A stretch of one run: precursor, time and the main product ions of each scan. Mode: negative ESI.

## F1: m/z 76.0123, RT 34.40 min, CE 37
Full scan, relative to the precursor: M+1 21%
Ion m/z	Abundance
68.7422	13
71.2763	33
71.2803	44
76.0123	100

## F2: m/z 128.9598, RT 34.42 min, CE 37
Ion m/z	Abundance
69.2108	60
72.5008	100
75.5306	67
101.3154	57
114.3926	62

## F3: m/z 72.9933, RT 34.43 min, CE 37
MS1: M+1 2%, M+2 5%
Ion m/z	Abundance
58.9237	100
70.5376	97

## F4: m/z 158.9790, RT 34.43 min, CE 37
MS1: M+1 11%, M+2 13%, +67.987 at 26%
Ion m/z	Abundance
69.0158	15
102.9888	39
117.8570	16
130.9843	100

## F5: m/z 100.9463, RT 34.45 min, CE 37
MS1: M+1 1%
Ion m/z	Abundance
57.9130	2
69.0214	3
72.4000	5
87.1669	3
100.9464	100

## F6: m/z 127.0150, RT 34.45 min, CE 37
Ion m/z	Abundance
126.9055	100
127.0485	1

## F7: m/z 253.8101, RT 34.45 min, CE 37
Ion m/z	Abundance
59.4675	9
69.1086	10
71.7732	9
75.4026	9
81.8489	7
82.7185	9
126.9051	100
138.1700	8
165.7043	7
253.8106	58

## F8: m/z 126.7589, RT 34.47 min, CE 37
Ion m/z	Abundance
126.9054	100
127.0493	1

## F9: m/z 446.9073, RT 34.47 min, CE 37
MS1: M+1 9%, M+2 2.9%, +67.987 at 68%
Ion m/z	Abundance
68.5903	9
72.4046	18
82.6762	9
97.6506	10
146.9620	20
174.9568	100
242.9439	39

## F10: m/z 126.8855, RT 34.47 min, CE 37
Ion m/z	Abundance
126.9053	100

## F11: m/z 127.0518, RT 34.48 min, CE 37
Ion m/z	Abundance
126.9053	100
127.0495	1

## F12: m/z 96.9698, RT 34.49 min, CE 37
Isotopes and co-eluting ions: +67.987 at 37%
Ion m/z	Abundance
75.2835	13
75.8121	13
76.3239	14
78.9592	100

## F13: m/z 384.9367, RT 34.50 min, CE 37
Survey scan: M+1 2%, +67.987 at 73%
Ion m/z	Abundance
65.0925	12
69.0295	13
110.1226	13
112.9858	100
137.8867	12
142.8528	11
223.0274	10
270.0435	11

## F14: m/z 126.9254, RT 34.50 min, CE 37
Ion m/z	Abundance
126.9054	100
127.0492	1

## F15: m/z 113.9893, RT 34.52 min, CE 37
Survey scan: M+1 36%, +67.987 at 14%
Ion m/z	Abundance
55.7079	79
79.2428	84
83.8252	88
102.2170	92
107.3832	100

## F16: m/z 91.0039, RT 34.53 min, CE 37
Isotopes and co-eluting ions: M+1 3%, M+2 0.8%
Ion m/z	Abundance
52.6212	27
71.7248	100
73.1496	26

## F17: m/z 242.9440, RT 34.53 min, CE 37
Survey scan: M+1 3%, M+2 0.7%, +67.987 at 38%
Ion m/z	Abundance
66.9170	4
118.9666	17
146.9616	55
174.9565	100

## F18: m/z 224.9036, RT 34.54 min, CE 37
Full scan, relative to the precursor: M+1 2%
Ion m/z	Abundance
70.9769	3
126.9054	100
224.9039	5

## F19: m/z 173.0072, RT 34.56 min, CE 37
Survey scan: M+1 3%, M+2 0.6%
Ion m/z	Abundance
71.2737	14
75.0089	100
103.5933	2
117.3522	2
129.6190	2
146.7093	2
154.9478	53

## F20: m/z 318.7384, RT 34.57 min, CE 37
Ion m/z	Abundance
52.5601	3
53.8206	3
71.2290	6
71.2332	10
97.3828	3
126.9052	27
135.4575	3
318.7386	100

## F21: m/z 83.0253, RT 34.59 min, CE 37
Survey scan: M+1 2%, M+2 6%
Ion m/z	Abundance
56.8735	22
58.1173	25
73.6612	34
83.0254	100

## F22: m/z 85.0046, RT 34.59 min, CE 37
Ion m/z	Abundance
57.0482	76
85.0046	100

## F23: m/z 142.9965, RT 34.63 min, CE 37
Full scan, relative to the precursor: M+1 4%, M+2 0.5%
Ion m/z	Abundance
66.3191	6
72.9798	9
75.0090	100
76.9090	6
126.6518	7

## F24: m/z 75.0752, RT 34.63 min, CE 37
Ion m/z	Abundance
72.9935	100

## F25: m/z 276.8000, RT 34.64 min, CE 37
Ion m/z	Abundance
126.9054	100
276.8001	89

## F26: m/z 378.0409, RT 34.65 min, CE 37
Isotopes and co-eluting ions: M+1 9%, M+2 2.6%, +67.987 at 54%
Ion m/z	Abundance
64.0937	75
140.0274	68
170.0433	100
367.6644	77

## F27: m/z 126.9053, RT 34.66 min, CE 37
Ion m/z	Abundance
126.9054	100

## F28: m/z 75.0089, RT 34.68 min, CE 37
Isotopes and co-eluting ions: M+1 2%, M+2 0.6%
Ion m/z	Abundance
72.9933	7
75.0090	100

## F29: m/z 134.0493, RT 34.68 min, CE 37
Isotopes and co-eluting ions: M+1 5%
Ion m/z	Abundance
73.8913	6
76.9466	6
92.0265	9
107.0365	38
134.0475	100

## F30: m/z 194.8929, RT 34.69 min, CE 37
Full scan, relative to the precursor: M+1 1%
Ion m/z	Abundance
71.2425	3
126.9054	100
194.8935	3

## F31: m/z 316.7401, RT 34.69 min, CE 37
Ion m/z	Abundance
112.9863	17
126.9053	21
161.8320	1
316.7404	100

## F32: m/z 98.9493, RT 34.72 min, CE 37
Ion m/z	Abundance
71.6739	6
82.9544	6
85.5399	1
98.9493	100

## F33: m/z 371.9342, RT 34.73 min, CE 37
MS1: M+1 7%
Ion m/z	Abundance
53.2422	7
54.5202	7
56.5638	7
56.5801	6
68.7954	7
79.7901	7
109.8726	8
125.2396	7
126.9054	100
255.3508	7

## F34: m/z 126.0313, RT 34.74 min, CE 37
Ion m/z	Abundance
78.5858	69
102.4441	68
126.0312	100

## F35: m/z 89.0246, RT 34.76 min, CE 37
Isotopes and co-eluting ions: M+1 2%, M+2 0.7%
Ion m/z	Abundance
58.3921	23
62.1254	28
63.8679	22
64.6269	22
68.0592	22
72.5497	31
89.0246	100

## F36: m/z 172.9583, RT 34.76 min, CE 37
Ion m/z	Abundance
75.0089	100
154.9479	53
172.9584	3

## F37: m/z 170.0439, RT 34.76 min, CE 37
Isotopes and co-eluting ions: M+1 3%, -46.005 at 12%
Ion m/z	Abundance
69.3799	9
69.4131	7
74.8215	7
102.0561	100

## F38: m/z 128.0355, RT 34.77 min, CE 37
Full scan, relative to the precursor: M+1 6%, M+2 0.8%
Ion m/z	Abundance
51.1129	13
58.3065	13
72.9507	16
79.3319	12
84.1767	14
88.1830	12
96.5228	12
107.0120	13
125.3915	15
128.0354	100

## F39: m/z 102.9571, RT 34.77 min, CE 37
Ion m/z	Abundance
54.0106	78
64.9710	81
72.0705	99
72.0739	100

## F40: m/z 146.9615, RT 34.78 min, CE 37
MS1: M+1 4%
Ion m/z	Abundance
50.0886	89
82.9003	84
83.7682	85
90.8160	100

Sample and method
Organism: Mus musculus
Mass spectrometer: Thermo Q Exactive Plus Orbitrap
Preparation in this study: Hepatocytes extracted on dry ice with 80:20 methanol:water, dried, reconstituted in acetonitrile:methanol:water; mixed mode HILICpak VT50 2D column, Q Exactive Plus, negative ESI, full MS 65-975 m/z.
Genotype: wild type
Treatment: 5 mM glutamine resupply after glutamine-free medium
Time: 60 min after glutamine
Material: primary hepatocytes
This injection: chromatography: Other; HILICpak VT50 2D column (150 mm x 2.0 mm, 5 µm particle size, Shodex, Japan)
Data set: GLS2KO vs WT mouse hepatocytes
